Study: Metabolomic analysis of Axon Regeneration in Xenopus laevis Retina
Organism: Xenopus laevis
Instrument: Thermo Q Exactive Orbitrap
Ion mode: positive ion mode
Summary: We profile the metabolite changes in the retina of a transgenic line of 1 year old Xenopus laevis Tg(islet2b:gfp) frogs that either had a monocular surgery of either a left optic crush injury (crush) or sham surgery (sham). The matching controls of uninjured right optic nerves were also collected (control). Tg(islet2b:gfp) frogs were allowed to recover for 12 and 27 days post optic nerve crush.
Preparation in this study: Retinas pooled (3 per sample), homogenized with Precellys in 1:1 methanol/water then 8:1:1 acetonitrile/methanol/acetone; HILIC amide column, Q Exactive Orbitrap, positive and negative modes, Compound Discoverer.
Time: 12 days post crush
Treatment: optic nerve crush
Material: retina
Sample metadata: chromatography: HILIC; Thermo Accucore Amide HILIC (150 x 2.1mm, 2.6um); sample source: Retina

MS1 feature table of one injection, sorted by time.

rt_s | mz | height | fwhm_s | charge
61 | 337.2364 | 9.8e4 | 7 | -
61 | 182.1172 | 8.7e4 | 4 | -
61 | 457.1486 | 8.7e4 | 8 | -
61 | 144.1017 | 7.9e4 | 19 | -
61 | 141.0907 | 7.5e4 | 9 | -
62 | 547.2789 | 9.4e5 | 9 | 1
62 | 231.1268 | 8.2e5 | 27 | -
62 | 540.4245 | 6.0e5 | 6 | 1
62 | 138.1218 | 3.1e5 | 45 | -
62 | 420.3303 | 2.6e5 | 23 | -
62 | 169.1220 | 2.6e5 | 12 | -
62 | 136.0615 | 2.4e5 | 36 | -
62 | 612.3006 | 2.1e5 | 7 | -
62 | 413.3443 | 1.7e5 | 9 | -
62 | 265.0786 | 1.6e5 | 15 | -
62 | 116.0707 | 1.5e5 | 50 | -
62 | 311.2209 | 1.5e5 | 9 | -
62 | 355.2469 | 1.3e5 | 5 | -
62 | 530.3462 | 1.2e5 | 9 | -
62 | 458.3463 | 9.6e4 | 13 | -
62 | 356.2785 | 8.5e4 | 21 | -
63 | 91.1136 | 3.4e5 | 58 | -
63 | 270.1903 | 1.9e5 | 5 | -
65 | 314.2163 | 3.4e5 | 4 | -
65 | 94.0529 | 1.3e5 | 162 | -
65 | 122.0811 | 1.3e5 | 94 | -
66 | 79.9902 | 6.2e5 | 4 | -
66 | 398.2404 | 4.9e5 | 13 | -
66 | 277.1133 | 3.9e5 | 4 | -
66 | 349.1823 | 3.2e5 | 6 | -
66 | 460.2530 | 2.7e5 | 24 | -
66 | 443.3332 | 2.5e5 | 22 | -
66 | 83.0588 | 2.5e5 | 6 | -
66 | 279.0839 | 2.4e5 | 21 | -
66 | 312.2888 | 2.3e5 | 12 | -
66 | 571.4595 | 1.6e5 | 27 | -
66 | 355.1236 | 1.5e5 | 16 | -
66 | 445.3664 | 1.1e5 | 20 | -
66 | 320.1848 | 1.1e5 | 14 | -
67 | 83.0595 | 6.5e5 | 10 | -
67 | 610.9308 | 1.4e5 | 13 | -
67 | 568.9203 | 1.2e5 | 13 | -
68 | 83.0570 | 2.5e5 | 8 | -
69 | 560.8941 | 6.1e5 | 16 | 1
69 | 591.9362 | 5.5e5 | 15 | 1
69 | 564.8885 | 3.9e5 | 7 | -
69 | 554.9043 | 3.5e5 | 14 | -
69 | 537.8776 | 2.3e5 | 6 | -
69 | 199.0008 | 2.1e5 | 14 | -
69 | 576.9084 | 1.8e5 | 12 | -
69 | 620.9150 | 1.4e5 | 13 | -
69 | 319.1816 | 1.2e5 | 10 | -
69 | 752.5138 | 1.1e5 | 20 | -
69 | 597.8985 | 1.1e5 | 10 | -
69 | 200.9962 | 8.9e4 | 6 | -
69 | 327.2997 | 8.4e4 | 8 | -
69 | 550.8728 | 7.8e4 | 9 | -
70 | 132.1018 | 6.9e5 | 7 | -
70 | 263.0883 | 6.7e5 | 17 | -
70 | 578.9043 | 5.0e5 | 15 | 1
70 | 282.3149 | 3.9e5 | 7 | -
70 | 447.3821 | 3.2e5 | 17 | -
70 | 119.1179 | 2.7e5 | 9 | -
70 | 551.8938 | 2.6e5 | 14 | -
70 | 284.3219 | 2.2e5 | 24 | -
70 | 146.9800 | 2.1e5 | 16 | -
70 | 572.9146 | 2.0e5 | 13 | -
71 | 546.8782 | 1.0e5 | 9 | -
71 | 615.9360 | 8.7e4 | 10 | -
71 | 594.9058 | 7.8e4 | 10 | -
72 | 136.0503 | 4.8e5 | 227 | -
73 | 88.1125 | 5.6e5 | 8 | -
73 | 353.1444 | 4.2e5 | 21 | 1
73 | 279.0842 | 1.8e5 | 15 | -
73 | 301.0745 | 1.8e5 | 15 | -
73 | 167.1540 | 1.5e5 | 20 | -
73 | 601.9206 | 1.2e5 | 10 | -
73 | 493.3122 | 1.2e5 | 13 | -
73 | 458.1439 | 1.1e5 | 25 | -
73 | 278.0804 | 1.1e5 | 22 | -
73 | 630.4773 | 8.7e4 | 14 | -
74 | 411.1610 | 5.3e5 | 22 | -
74 | 557.1782 | 3.1e5 | 20 | -
74 | 577.9208 | 2.9e5 | 14 | -
74 | 533.8824 | 2.6e5 | 14 | -
74 | 592.9205 | 2.0e5 | 13 | -
74 | 634.9307 | 1.7e5 | 13 | -
74 | 393.2084 | 1.6e5 | 10 | -
74 | 431.3775 | 1.5e5 | 13 | -
74 | 519.8668 | 1.2e5 | 12 | -
74 | 476.1826 | 1.1e5 | 13 | -
74 | 558.8990 | 9.9e4 | 10 | -
74 | 211.1082 | 9.2e4 | 21 | -
74 | 571.9305 | 8.0e4 | 12 | -
75 | 84.0579 | 8.1e5 | 44 | -
76 | 84.0812 | 3.1e5 | 45 | -
77 | 217.1042 | 7.2e5 | 12 | -
77 | 342.1010 | 2.7e5 | 14 | -
77 | 155.1540 | 1.2e5 | 12 | -
77 | 134.0729 | 1.2e5 | 24 | -
77 | 298.1853 | 1.1e5 | 8 | -
77 | 233.0781 | 1.0e5 | 8 | -
78 | 276.1844 | 1.6e5 | 14 | -
78 | 342.2477 | 1.1e5 | 23 | -
78 | 85.0675 | 9.0e4 | 32 | -
78 | 502.3724 | 7.9e4 | 16 | -
78 | 230.0589 | 7.5e4 | 10 | -
79 | 540.4246 | 8.0e5 | 15 | 1
79 | 243.1550 | 4.1e5 | 15 | -
79 | 568.4559 | 3.5e5 | 14 | 1
79 | 298.2217 | 1.1e5 | 24 | -
79 | 678.4768 | 7.9e4 | 10 | -
80 | 314.2164 | 3.2e5 | 15 | -
80 | 713.4203 | 1.5e5 | 18 | -
80 | 83.0532 | 1.4e5 | 22 | -
81 | 321.1302 | 1.4e5 | 16 | -
81 | 190.1434 | 1.2e5 | 59 | -
82 | 239.1483 | 9.5e5 | 9 | 1
82 | 261.1302 | 7.1e5 | 10 | -
82 | 328.2321 | 4.8e5 | 35 | 1
82 | 298.1278 | 4.7e5 | 15 | -
82 | 305.1562 | 4.0e5 | 19 | -
82 | 270.1904 | 2.9e5 | 15 | -
82 | 337.1455 | 2.7e5 | 22 | -
82 | 197.0940 | 1.9e5 | 19 | -
82 | 284.3228 | 1.8e5 | 16 | -
82 | 277.1042 | 1.7e5 | 12 | -
82 | 412.1643 | 1.7e5 | 20 | -
82 | 358.2425 | 9.4e4 | 15 | -
82 | 169.1220 | 7.7e4 | 8 | -
82 | 164.0816 | 7.7e4 | 25 | -
82 | 236.1123 | 7.6e4 | 25 | -
82 | 484.4347 | 7.2e4 | 19 | -
83 | 240.1799 | 1.0e6 | 31 | -
83 | 284.2060 | 1.0e6 | 22 | 1
83 | 316.2376 | 1.4e5 | 14 | -
83 | 199.0943 | 9.9e4 | 17 | -
83 | 100.0760 | 9.0e4 | 82 | -
83 | 86.0241 | 8.1e4 | 46 | -
83 | 140.1067 | 7.3e4 | 15 | -
88 | 95.0243 | 5.7e5 | 72 | -
88 | 72.0813 | 4.8e5 | 58 | -
88 | 70.0657 | 8.1e4 | 45 | -
88 | 286.2368 | 7.5e4 | 28 | -
89 | 94.0655 | 3.8e5 | 36 | -
91 | 468.4400 | 4.4e5 | 17 | 1
91 | 176.0914 | 1.7e5 | 31 | -
92 | 441.4121 | 4.3e5 | 17 | -
92 | 428.2480 | 9.5e4 | 23 | -
92 | 312.2160 | 7.4e4 | 17 | -
94 | 284.3387 | 1.9e5 | 16 | -
95 | 345.2303 | 3.4e5 | 19 | -
95 | 472.2742 | 1.4e5 | 31 | -
96 | 334.1583 | 2.0e5 | 15 | -
96 | 116.0321 | 1.1e5 | 8 | -
97 | 81.0465 | 9.9e4 | 10 | -
97 | 226.1280 | 9.6e4 | 27 | -
100 | 416.2268 | 8.0e5 | 18 | -
100 | 197.1281 | 4.9e5 | 37 | -
100 | 69.0453 | 4.3e5 | 44 | -
100 | 282.3149 | 3.3e5 | 8 | -
100 | 474.2683 | 9.2e4 | 29 | -
100 | 326.1572 | 8.7e4 | 10 | -
100 | 294.2267 | 8.7e4 | 69 | -
100 | 155.1540 | 8.5e4 | 15 | -
100 | 173.0782 | 7.7e4 | 16 | -
100 | 337.3133 | 7.4e4 | 25 | -
101 | 88.1125 | 5.2e5 | 8 | -
101 | 83.0682 | 1.1e5 | 13 | -
101 | 83.0527 | 9.0e4 | 10 | -
101 | 561.3297 | 7.9e4 | 18 | -
102 | 151.0962 | 1.3e5 | 47 | -
102 | 134.0809 | 9.6e4 | 60 | -
106 | 80.0500 | 3.7e5 | 154 | -
107 | 82.0656 | 1.1e5 | 46 | -
108 | 83.0566 | 2.9e5 | 13 | -
110 | 87.0557 | 9.8e4 | 68 | -
111 | 328.1382 | 9.8e5 | 12 | 1
111 | 477.3088 | 3.3e5 | 14 | -
111 | 560.3263 | 2.8e5 | 8 | -
111 | 577.4128 | 2.5e5 | 14 | -
111 | 332.2706 | 1.5e5 | 6 | -
111 | 129.1385 | 1.5e5 | 14 | -
111 | 314.3239 | 1.4e5 | 18 | -
111 | 417.2301 | 1.4e5 | 14 | -
111 | 498.3989 | 1.2e5 | 16 | -
111 | 326.1571 | 1.1e5 | 7 | -
111 | 361.1454 | 9.9e4 | 16 | -
111 | 345.1648 | 9.7e4 | 22 | -
111 | 293.1080 | 9.3e4 | 29 | -
111 | 435.2691 | 9.0e4 | 26 | -
111 | 240.1435 | 8.5e4 | 31 | -
111 | 286.2732 | 7.4e4 | 26 | -
111 | 378.3567 | 7.2e4 | 5 | -
112 | 304.2475 | 1.3e5 | 69 | -
113 | 139.0499 | 3.1e5 | 28 | -
113 | 396.3309 | 1.4e5 | 7 | -
113 | 597.9099 | 1.4e5 | 14 | -
113 | 286.2928 | 1.3e5 | 13 | -
113 | 537.8775 | 1.1e5 | 22 | -
